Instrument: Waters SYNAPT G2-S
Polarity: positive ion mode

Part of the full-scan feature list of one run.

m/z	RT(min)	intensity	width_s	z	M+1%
684.199	16.09	1.3e3	38	-	-
611.181	16.15	7.5e2	14	-	-
124.087	16.15	6.6e2	37	-	-
832.237	16.21	5.0e2	37	1	75
610.186	16.33	8.5e2	10	-	-
285.334	16.33	5.7e2	12	-	-
612.180	16.34	4.5e2	6	-	-
550.625	16.42	4.6e2	30	-	-
751.228	16.44	4.2e2	12	-	-
268.299	16.47	4.4e2	8	1	27
685.205	16.49	6.8e2	16	-	-
760.213	16.49	4.8e2	25	-	-
459.476	16.53	5.1e2	9	-	-
208.169	16.58	6.8e2	34	-	-
611.182	16.59	4.7e2	27	-	-
799.245	16.63	4.3e2	20	1	57
759.225	16.66	4.8e2	16	1	22
833.240	16.69	4.0e2	6	1	35
758.211	16.74	7.1e2	7	-	-
515.535	16.88	6.5e2	16	-	-
710.202	16.91	6.3e2	25	-	-
760.220	16.93	4.3e2	19	-	-
686.200	17.06	4.6e2	21	-	-
487.504	17.10	4.6e2	13	-	-
760.216	17.15	4.2e2	34	-	-
684.206	17.35	7.9e2	13	-	-
686.196	17.40	6.1e2	5	1	38
144.032	17.42	5.8e2	44	-	-
322.988	17.42	5.8e2	20	-	-
710.209	17.44	3.9e2	8	-	-
278.952	17.50	8.2e2	56	-	-
686.198	17.53	4.8e2	21	-	-
376.931	17.55	4.5e2	45	-	-
486.501	17.58	1.0e3	33	-	-
294.928	17.58	7.1e2	27	-	-
710.202	17.58	4.2e2	20	-	-
452.917	17.72	4.3e2	18	-	-
142.035	17.77	1.6e3	101	-	-
125.026	17.77	1.3e3	75	-	-
126.022	17.77	1.1e3	63	-	-
285.041	17.78	4.7e2	24	-	-
684.210	17.78	4.0e2	11	-	-
307.012	17.80	5.6e2	39	-	-
496.952	17.80	4.9e2	13	-	-
515.536	17.82	5.4e2	19	-	-
436.940	17.85	7.6e2	11	-	-
550.627	17.85	4.8e2	16	-	-
758.218	17.87	8.6e2	37	-	-
360.957	17.87	4.1e2	22	-	-
834.235	17.89	4.8e2	7	-	-
420.962	17.90	6.8e2	8	-	-
112.112	17.92	5.8e2	54	-	-
759.228	17.96	4.9e2	8	-	-
227.008	17.97	5.4e2	31	-	-
258.997	18.01	5.0e2	12	-	-
685.201	18.04	7.7e2	53	1	56
375.213	18.04	6.5e2	19	-	-
382.997	18.04	5.7e2	50	-	-
101.009	18.05	7.6e2	85	-	-
129.139	18.07	5.1e2	59	-	-
241.988	18.12	1.6e3	73	-	-
436.942	18.14	8.8e2	33	-	-
751.231	18.14	4.5e2	26	-	-
759.212	18.14	4.2e2	8	-	-
285.041	18.16	6.2e2	34	-	-
225.009	18.17	1.7e3	81	-	-
480.978	18.17	6.2e2	35	1	29
684.204	18.19	6.4e2	9	-	-
758.219	18.21	7.2e2	28	-	-
111.091	18.24	4.6e2	5	-	-
383.000	18.26	6.6e2	11	1	40
226.011	18.26	5.1e2	15	-	-
420.968	18.28	9.6e2	82	-	-
262.980	18.30	5.6e2	53	-	-
400.975	18.30	4.7e2	9	-	-
143.030	18.37	2.0e3	106	-	-
144.032	18.37	5.9e2	22	-	-
323.992	18.42	4.4e2	16	-	-
301.019	18.44	7.4e2	23	-	-
226.012	18.44	4.1e2	5	-	-
102.968	18.46	5.8e2	51	-	-
572.941	18.46	3.9e2	13	-	-
486.498	18.49	5.3e2	12	-	-
116.986	18.59	4.6e2	10	-	-
760.225	18.59	4.0e2	14	-	-
685.193	18.68	4.4e2	7	-	-
759.213	18.69	4.9e2	10	-	-
686.209	18.74	4.0e2	9	-	-
159.008	18.80	1.9e3	70	-	-
198.976	18.84	6.1e2	32	-	-
758.228	18.84	4.3e2	6	-	-
832.234	18.86	6.5e2	11	-	-
400.974	18.86	4.3e2	33	-	-
227.007	18.86	3.9e2	31	-	-
322.989	18.88	1.5e3	88	-	-
214.954	18.88	1.2e3	91	-	-
260.957	18.88	8.7e2	47	-	-
124.087	18.88	4.1e2	12	-	-
339.970	18.88	4.0e2	10	-	-
262.981	18.89	7.1e2	74	-	-
398.975	18.91	1.7e3	90	-	-
242.984	18.91	1.2e3	118	1	15
496.954	18.91	1.0e3	43	-	-
104.992	18.91	5.5e2	56	-	-
751.231	18.91	4.8e2	48	-	-
172.943	18.91	4.5e2	8	-	-
362.364	18.91	4.2e2	9	-	-
572.940	18.93	5.8e2	21	-	-
180.978	18.93	4.1e2	37	-	-
480.981	18.94	7.4e2	13	-	-
372.943	18.94	4.5e2	12	-	-
686.191	18.94	4.0e2	5	-	-
760.217	18.96	6.9e2	61	-	-
111.092	18.96	4.6e2	5	-	-
274.974	18.96	4.2e2	22	-	-
399.976	19.01	5.0e2	15	-	-
833.236	19.03	4.2e2	37	-	-
258.967	19.05	4.7e2	14	-	-
710.200	19.06	6.5e2	15	-	-
415.955	19.06	4.4e2	42	-	-
550.629	19.06	4.3e2	12	1	43
833.240	19.08	4.2e2	23	-	-
556.963	19.08	3.9e2	40	-	-
257.967	19.11	1.5e3	123	-	-
436.942	19.11	7.8e2	35	-	-
362.366	19.20	4.4e2	9	-	-
258.963	19.23	5.2e2	8	-	-
834.235	19.26	4.4e2	6	-	-
158.012	19.30	1.0e3	135	-	-
710.204	19.30	5.6e2	21	1	57
685.200	19.33	7.3e2	22	-	-
339.967	19.35	4.7e2	32	-	-
686.207	19.40	4.8e2	6	-	-
610.181	19.41	5.1e2	32	1	63
268.299	19.43	5.0e2	31	-	-
512.929	19.43	3.9e2	25	-	-
258.996	19.45	4.6e2	20	-	-
459.474	19.48	6.1e2	18	-	-
102.968	19.50	7.6e2	65	-	-
832.239	19.50	7.4e2	33	-	-
258.968	19.52	4.8e2	4	-	-
116.986	19.52	4.5e2	27	-	-
710.205	19.62	4.7e2	9	-	-
322.991	19.65	8.6e2	5	-	-
279.094	19.65	5.9e2	44	-	-
833.243	19.68	4.6e2	21	1	70
550.626	19.68	4.0e2	43	1	38
833.233	19.72	4.6e2	24	-	-
515.535	19.75	6.1e2	12	-	-
301.018	19.75	5.6e2	15	-	-
515.537	19.85	7.1e2	34	-	-
834.235	19.85	4.0e2	22	-	-
758.209	19.92	4.9e2	8	-	-
686.193	19.93	4.3e2	9	-	-
142.035	19.97	8.8e2	81	-	-
172.944	19.97	4.6e2	9	-	-
685.208	20.09	7.2e2	9	-	-
459.471	20.10	3.9e2	10	1	43
610.182	20.12	4.8e2	14	-	-
125.026	20.14	4.9e2	42	-	-
124.087	20.18	5.9e2	87	-	-
686.200	20.27	6.3e2	61	-	-
832.237	20.27	5.9e2	33	-	-
496.958	20.29	5.8e2	6	-	-
611.183	20.34	4.1e2	20	1	18
834.233	20.36	4.1e2	19	-	-
515.536	20.52	8.1e2	59	1	22
487.504	20.66	5.0e2	20	-	-
834.237	20.68	3.9e2	21	-	-
758.217	20.69	8.8e2	41	-	-
610.181	20.72	4.6e2	34	-	-
759.225	20.82	4.3e2	10	-	-
684.200	20.88	9.6e2	142	-	-
686.190	20.89	4.4e2	11	1	36
262.980	20.99	5.0e2	37	-	-
710.204	21.02	6.4e2	67	1	50
257.965	21.02	5.5e2	26	1	30
550.626	21.04	4.7e2	5	-	-
760.216	21.06	6.4e2	26	-	-
354.283	21.13	3.9e2	5	-	-
833.236	21.23	5.1e2	25	-	-
832.235	21.28	5.4e2	11	-	-
710.203	21.29	6.0e2	23	-	-
686.198	21.34	5.8e2	51	-	-
760.209	21.41	5.3e2	15	1	51
285.334	21.45	8.2e2	41	-	-
834.237	21.53	4.6e2	18	-	-
322.989	21.54	5.0e2	17	-	-
257.967	21.68	6.0e2	54	-	-
684.190	21.68	4.8e2	10	-	-
759.218	21.70	7.5e2	55	-	-
208.169	21.73	6.7e2	58	-	-
834.226	21.73	3.9e2	6	1	57
610.183	21.85	5.2e2	27	-	-
710.206	21.90	5.8e2	22	-	-
759.224	21.95	4.4e2	11	-	-
268.300	21.98	5.6e2	17	-	-
285.331	21.98	5.0e2	8	-	-
171.149	22.00	6.1e2	44	-	-
188.175	22.00	5.0e2	56	-	-
